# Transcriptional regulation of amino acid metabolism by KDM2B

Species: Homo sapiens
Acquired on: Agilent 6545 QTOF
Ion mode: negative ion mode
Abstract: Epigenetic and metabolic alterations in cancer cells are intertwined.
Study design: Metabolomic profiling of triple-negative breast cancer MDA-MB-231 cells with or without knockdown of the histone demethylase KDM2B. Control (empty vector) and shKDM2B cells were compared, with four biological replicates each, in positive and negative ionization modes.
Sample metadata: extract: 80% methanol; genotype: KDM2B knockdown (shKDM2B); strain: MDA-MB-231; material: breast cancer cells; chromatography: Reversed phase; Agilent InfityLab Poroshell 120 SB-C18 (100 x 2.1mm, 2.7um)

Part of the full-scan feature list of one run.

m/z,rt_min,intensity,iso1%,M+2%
273.1711,13.54,6.6e4,-,-
334.9939,13.55,1.0e5,-,-
194.0296,13.55,6.3e4,-,-
210.0765,13.55,3.7e4,-,-
453.0170,13.57,1.0e5,21,-
299.0136,13.57,3.6e4,-,-
243.1602,13.59,1.3e5,-,-
375.0068,13.59,9.6e4,-,-
317.1969,13.59,5.3e4,-,-
253.1447,13.59,4.1e4,-,-
505.0107,13.60,2.3e5,-,-
392.9981,13.60,1.0e5,-,-
245.0659,13.60,5.4e4,-,-
283.0006,13.60,4.9e4,-,-
180.9879,13.60,4.8e4,-,-
259.1917,13.60,4.4e4,-,-
485.1928,13.61,1.8e5,32,-
355.0001,13.61,1.3e5,-,-
591.0470,13.61,6.1e4,-,-
603.0483,13.61,3.9e4,-,-
278.0517,13.61,3.8e4,-,-
326.9890,13.62,7.1e4,-,-
294.0644,13.62,6.2e4,-,-
313.0094,13.62,4.1e4,-,-
391.1798,13.62,3.4e4,-,-
289.0732,13.63,6.6e4,-,-
575.0156,13.63,5.9e4,-,-
299.1867,13.63,5.2e4,-,-
416.0605,13.63,3.5e4,-,-
499.0208,13.64,1.3e5,-,-
431.0144,13.64,9.7e4,-,-
277.1811,13.64,7.0e4,-,-
573.0191,13.64,5.2e4,-,-
215.1649,13.66,2.6e5,16,-
501.0373,13.66,2.0e5,-,-
435.0071,13.66,1.8e5,-,-
515.0155,13.66,1.5e5,-,-
547.0207,13.66,1.5e5,-,-
355.1763,13.66,1.3e5,20,-
425.0049,13.66,9.4e4,-,-
461.0053,13.66,9.1e4,-,-
394.9950,13.66,8.4e4,-,-
349.0110,13.66,6.0e4,-,-
345.1479,13.66,4.5e4,-,-
377.1587,13.66,4.3e4,-,-
243.1794,13.66,4.1e4,-,-
475.0210,13.67,1.1e5,16,-
283.1916,13.67,9.4e4,-,-
377.0039,13.67,9.3e4,-,-
313.1486,13.67,7.7e4,-,-
187.0425,13.67,5.4e4,-,-
613.0102,13.67,4.9e4,-,-
474.0085,13.67,3.9e4,-,-
323.0139,13.68,1.3e5,-,-
270.1716,13.68,1.0e5,-,-
458.9898,13.68,9.2e4,-,-
381.0168,13.68,8.2e4,-,-
525.0554,13.68,7.9e4,-,-
339.0060,13.68,7.6e4,-,-
552.0366,13.68,3.6e4,-,-
361.1635,13.68,3.4e4,-,-
519.0276,13.68,2.2e5,-,-
467.0147,13.68,1.6e5,-,-
367.0010,13.68,8.7e4,-,-
329.2340,13.68,4.9e4,-,-
221.1539,13.68,4.6e4,-,-
595.0222,13.69,8.0e4,-,-
289.0084,13.69,4.8e4,-,-
623.0560,13.69,4.6e4,-,-
541.0303,13.70,8.1e4,-,-
605.0242,13.70,4.4e4,-,-
481.0307,13.72,1.3e5,-,-
237.1494,13.72,1.1e5,24,-
286.9956,13.72,4.1e4,-,-
299.0157,13.72,3.6e4,-,-
312.9914,13.73,4.5e4,-,-
244.1373,13.74,7.3e4,-,-
243.1604,13.74,4.6e4,-,-
463.0023,13.76,8.8e4,-,-
461.0052,13.76,7.8e4,-,-
400.0524,13.76,4.2e4,-,-
429.0173,13.77,1.1e5,-,-
427.0018,13.77,9.3e4,-,-
380.9978,13.77,8.3e4,-,-
639.0296,13.77,4.1e4,-,-
365.0235,13.79,1.8e5,12,48
161.0445,13.79,5.6e4,-,-
311.0128,13.79,3.7e4,-,-
479.0153,13.81,9.3e4,-,-
382.9954,13.81,8.3e4,-,-
163.0387,13.81,5.9e4,-,-
267.1603,13.81,5.7e4,-,-
615.0107,13.81,5.7e4,-,-
329.2338,13.81,5.6e4,-,-
349.0562,13.81,7.8e4,-,-
339.0069,13.81,6.3e4,-,-
244.9851,13.81,5.7e4,-,-
565.0505,13.82,1.1e5,-,-
416.9981,13.82,1.0e5,-,-
162.9815,13.84,5.5e4,-,-
503.0157,13.85,1.0e5,-,-
545.0423,13.85,7.9e4,-,-
525.0546,13.85,6.9e4,-,-
531.0279,13.86,1.2e5,-,-
362.9882,13.86,6.2e4,-,-
283.1917,13.86,1.2e5,-,-
479.0331,13.86,1.0e5,-,-
396.9924,13.86,8.8e4,-,-
507.0273,13.86,7.8e4,-,-
520.0301,13.86,4.2e4,-,-
351.0084,13.87,6.7e4,-,-
180.8988,13.87,5.5e4,-,-
570.0268,13.87,3.5e4,-,-
567.0277,13.89,7.6e4,-,-
607.0226,13.89,5.3e4,-,-
307.1589,13.89,3.6e4,-,-
461.0047,13.90,8.7e4,-,-
535.0225,13.90,8.5e4,-,-
287.0395,13.90,5.3e4,-,-
537.0180,13.91,2.2e5,-,-
518.1790,13.91,1.1e5,32,-
323.0139,13.91,1.1e5,-,-
360.9910,13.91,9.6e4,-,-
279.0535,13.91,9.1e4,-,-
293.0456,13.91,4.8e4,-,-
631.0433,13.91,4.3e4,-,-
493.0113,13.92,9.7e4,-,-
365.0045,13.92,6.1e4,-,-
301.2023,13.92,5.3e4,-,-
383.0140,13.93,7.5e4,-,-
381.0170,13.93,7.5e4,-,-
324.9906,13.93,5.3e4,-,-
243.1602,13.94,4.5e4,-,-
691.0428,13.94,3.7e4,-,-
187.1329,13.95,1.2e5,-,-
561.0364,13.95,1.2e5,-,-
322.9933,13.95,1.2e5,-,-
431.0140,13.95,9.2e4,-,-
394.9951,13.95,7.2e4,-,-
603.0084,13.96,5.0e4,-,-
348.0600,13.96,4.8e4,-,-
313.1486,13.98,2.3e5,16,-
545.0419,13.98,7.4e4,-,-
286.9962,13.98,3.7e4,-,-
162.0187,13.99,1.3e5,-,-
336.1458,13.99,4.9e4,-,-
287.2233,14.00,1.9e5,18,-
533.0416,14.00,1.6e5,-,-
485.0054,14.00,1.3e5,-,-
457.0103,14.00,9.2e4,-,-
257.1760,14.00,7.1e4,-,-
314.9882,14.00,4.7e4,-,-
327.1641,14.02,1.9e5,19,-
179.0136,14.02,1.8e5,-,-
579.0288,14.02,1.3e5,21,-
481.0307,14.02,1.1e5,19,-
329.0037,14.02,5.6e4,-,-
180.9880,14.02,5.0e4,-,-
295.1553,14.02,5.8e4,-,-
164.8350,14.02,4.6e4,-,-
299.1869,14.03,1.0e5,23,-
603.0479,14.03,5.0e4,-,-
283.1916,14.05,7.0e4,-,-
511.0209,14.05,9.6e4,-,-
365.0242,14.05,5.0e4,-,-
551.0326,14.06,1.6e5,-,-
490.9948,14.06,1.2e5,-,-
479.0331,14.06,9.0e4,-,-
269.1761,14.06,7.4e4,-,-
363.0066,14.06,5.8e4,-,-
681.0387,14.06,3.4e4,-,-
452.9987,14.07,1.3e5,-,-
488.9989,14.07,9.0e4,-,-
495.0285,14.07,8.4e4,-,-
351.0080,14.07,6.5e4,-,-
673.0522,14.07,3.7e4,-,-
569.0241,14.08,1.9e5,-,-
597.0180,14.08,1.2e5,-,-
451.0389,14.08,1.1e5,-,-
527.0145,14.08,9.2e4,-,-
559.0221,14.08,8.5e4,-,-
380.9975,14.08,7.3e4,-,-
595.0214,14.08,7.0e4,-,-
575.0525,14.08,6.7e4,-,-
393.0161,14.08,6.3e4,-,-
161.0445,14.08,6.1e4,-,-
333.0370,14.08,5.3e4,-,-
659.0346,14.08,4.4e4,-,-
253.0103,14.08,3.6e4,-,-
538.0206,14.08,3.4e4,-,-
362.9884,14.09,5.5e4,-,-
657.0602,14.09,4.8e4,-,-
303.2180,14.10,3.9e4,-,-
303.0562,14.11,8.1e4,-,-
470.0967,14.12,3.8e4,-,-
173.0270,14.13,1.6e5,-,-
185.0060,14.13,4.0e4,-,-
557.0247,14.14,7.9e4,-,-
458.9893,14.14,7.9e4,-,-
356.9800,14.14,6.6e4,-,-
348.9911,14.14,6.4e4,-,-
591.0465,14.14,5.1e4,-,-
180.9879,14.14,4.4e4,-,-
265.1419,14.15,1.1e5,15,-
447.0078,14.15,1.1e5,-,-
563.0333,14.15,9.7e4,27,-
611.0346,14.15,9.1e4,-,-
419.0129,14.15,9.0e4,-,-
553.0127,14.15,8.8e4,-,-
521.0051,14.15,8.3e4,-,-
394.9950,14.15,7.2e4,-,-
599.0362,14.15,5.5e4,-,-
409.1077,14.15,4.4e4,-,-
583.0414,14.16,1.6e5,-,-
523.0011,14.16,1.5e5,-,-
355.0000,14.16,1.2e5,-,-
346.1771,14.16,7.7e4,-,-
585.0186,14.16,7.5e4,-,-
539.0350,14.16,7.4e4,20,-
361.0100,14.16,6.4e4,-,-
595.0427,14.16,5.9e4,29,-
649.0333,14.16,4.6e4,-,-
511.0209,14.18,9.8e4,22,-
481.0114,14.18,9.0e4,-,-
161.0445,14.18,6.7e4,-,-
424.1189,14.19,3.2e5,27,-
470.1245,14.19,5.3e4,-,-
639.0283,14.19,4.6e4,-,-
623.0356,14.19,4.4e4,-,-
287.0122,14.19,4.3e4,-,-
723.0494,14.19,3.5e4,-,-
263.1650,14.20,8.7e4,-,-
617.0262,14.20,5.7e4,-,-
673.0517,14.20,3.5e4,-,-
449.0241,14.21,1.1e5,-,-
543.0469,14.21,9.8e4,-,-
461.0046,14.21,9.2e4,-,-
595.0217,14.21,7.4e4,-,-
365.0238,14.21,4.5e4,-,-
285.0003,14.21,4.0e4,-,-
295.0604,14.21,4.0e4,-,-
285.2071,14.23,8.2e4,20,-
349.0562,14.23,7.1e4,-,-
555.0073,14.24,1.5e5,-,-
517.0118,14.24,1.2e5,-,-
541.0302,14.24,8.0e4,-,-
593.0449,14.24,8.0e4,-,-
361.0101,14.24,6.6e4,-,-
375.0070,14.24,6.0e4,-,-
329.1970,14.24,4.3e4,-,-
697.0515,14.24,3.8e4,-,-
432.9916,14.25,7.6e4,-,-
459.2028,14.26,6.1e4,-,-
301.1664,14.26,4.9e4,-,-
287.2233,14.28,1.2e5,21,-
495.0076,14.28,9.3e4,-,-
431.0135,14.28,8.5e4,19,-
339.2003,14.28,7.0e4,-,-
645.0388,14.28,3.9e4,-,-
180.8988,14.29,5.1e4,-,-
267.1155,14.29,4.9e4,-,-
313.2382,14.29,4.8e4,-,-
293.0689,14.29,4.0e4,-,-
297.1167,14.30,2.0e5,13,-
509.0053,14.30,6.9e4,-,-
453.2869,14.31,1.9e5,28,-
629.0255,14.31,9.9e4,-,-
497.1244,14.31,8.1e4,23,-
513.0370,14.31,7.7e4,-,-
161.0444,14.31,4.9e4,-,-
201.1492,14.33,2.8e5,12,-
392.9978,14.33,7.0e4,-,-
259.1917,14.33,6.1e4,-,-
394.9949,14.33,5.6e4,-,-
227.1648,14.35,1.0e5,-,-
497.0246,14.35,1.1e5,20,-
301.2023,14.35,4.4e4,-,-
273.2073,14.35,3.9e4,-,-
395.2444,14.37,1.1e5,31,-
509.0243,14.37,8.6e4,-,-
525.0177,14.37,8.3e4,-,-
162.9815,14.37,5.4e4,-,-
160.9756,14.37,5.1e4,-,-
313.2024,14.37,3.8e4,-,-
615.0485,14.37,1.1e5,-,-
451.0024,14.37,9.8e4,-,-
481.0110,14.37,9.0e4,22,-
625.0525,14.37,7.4e4,-,-
599.0155,14.37,7.4e4,-,-
380.9976,14.37,6.2e4,-,-
671.0356,14.37,4.0e4,-,-
339.1633,14.38,1.2e5,24,-
381.0172,14.38,5.8e4,-,-
405.0165,14.39,1.0e5,-,-
289.0733,14.39,7.6e4,-,-
384.9920,14.39,5.3e4,-,-
603.0479,14.39,4.7e4,-,-
301.0122,14.39,4.7e4,-,-
352.9849,14.39,4.2e4,-,-
667.0216,14.39,4.2e4,-,-
659.0324,14.39,3.4e4,-,-
605.0042,14.40,9.5e4,-,-
357.2281,14.40,6.6e4,-,-
283.1916,14.41,7.9e4,-,-
287.0397,14.41,4.3e4,-,-
601.0304,14.42,1.6e5,-,-
533.0061,14.42,1.1e5,-,-
463.0207,14.42,6.9e4,-,-
549.0171,14.44,1.2e5,-,-
390.2396,14.44,9.8e4,-,-
643.0424,14.44,7.5e4,-,-
571.0407,14.44,7.3e4,-,-
591.0279,14.44,6.5e4,-,-
331.2489,14.44,6.0e4,-,-
351.0087,14.44,5.7e4,-,-
453.2869,14.44,3.0e5,29,-
535.0206,14.44,8.4e4,-,-
241.1446,14.44,7.1e4,-,-
603.0078,14.44,6.2e4,-,-
291.1602,14.44,6.1e4,-,-
677.0250,14.44,4.3e4,-,-
639.0681,14.44,4.0e4,-,-
461.0046,14.45,7.8e4,-,-
229.1805,14.46,1.2e5,13,-
535.0022,14.47,8.4e4,-,-
567.0078,14.48,9.3e4,-,-
213.1494,14.48,6.8e4,-,-
609.0192,14.48,5.3e4,-,-
249.1498,14.49,9.3e4,-,-
547.0585,14.49,8.5e4,-,-
433.0108,14.49,7.3e4,-,-
381.0174,14.49,5.6e4,-,-
365.0238,14.49,4.3e4,-,-
587.0137,14.50,1.4e5,-,-
545.0419,14.50,8.6e4,-,-
477.0177,14.50,7.6e4,-,-
613.0319,14.50,7.3e4,-,-
577.0317,14.50,6.7e4,-,-
575.0156,14.50,6.7e4,-,-
301.1215,14.50,3.6e4,-,-
619.0208,14.50,1.4e5,-,-
447.1347,14.50,1.2e5,21,-
513.0182,14.50,9.2e4,-,-
647.0142,14.50,7.4e4,-,-
623.0352,14.50,5.4e4,-,-
375.0062,14.50,5.0e4,-,-
595.0426,14.51,7.2e4,-,-
459.0086,14.51,7.2e4,-,-
635.0145,14.51,5.1e4,-,-
394.2961,14.51,5.1e4,-,-
360.9908,14.51,4.4e4,-,-
351.1818,14.52,1.2e5,20,-
160.9755,14.52,4.5e4,-,-
289.0871,14.53,2.5e5,-,-
329.1970,14.53,8.5e4,-,-
481.0111,14.53,8.5e4,21,-
407.0784,14.54,1.8e5,27,-
327.1641,14.54,1.4e5,-,-
633.0373,14.56,1.1e5,-,-
533.0066,14.56,9.4e4,-,-
495.0076,14.56,8.2e4,-,-
418.9958,14.56,7.8e4,-,-
497.0057,14.56,7.8e4,-,-
463.0015,14.56,7.6e4,-,-
647.0557,14.56,7.0e4,-,-
229.1441,14.56,5.9e4,-,-
455.0973,14.56,3.3e5,28,-
411.0887,14.56,1.4e5,28,-
293.1399,14.56,9.1e4,-,-
451.0024,14.56,8.3e4,-,-
543.0262,14.56,8.1e4,-,-
371.0538,14.56,7.9e4,-,-
509.0243,14.56,7.4e4,-,-
595.0214,14.56,6.8e4,-,-
679.0207,14.56,6.0e4,28,-
607.0203,14.56,5.9e4,-,-
641.0252,14.56,5.4e4,-,-
410.0930,14.56,5.0e4,-,-
653.0461,14.56,3.9e4,-,-
417.0597,14.58,3.0e5,20,-
454.1001,14.58,1.9e5,-,-
301.2023,14.58,1.3e5,24,-
464.9991,14.58,7.6e4,-,-
693.0389,14.58,7.4e4,-,-
489.0168,14.58,7.4e4,-,-
509.0053,14.58,7.2e4,-,-
428.9984,14.58,6.4e4,-,-
444.9929,14.58,5.7e4,-,-
675.0497,14.58,5.5e4,-,-
353.0041,14.58,4.8e4,-,-
161.0444,14.58,4.7e4,-,-
238.0717,14.58,4.4e4,-,-
689.0255,14.58,3.6e4,-,-
238.9945,14.58,3.5e4,-,-
581.0236,14.59,1.0e5,-,-
255.1964,14.60,7.5e4,20,-
639.0687,14.60,4.5e4,-,-
286.9964,14.60,3.8e4,-,-
651.0287,14.61,1.0e5,-,-
529.0112,14.61,9.3e4,-,-
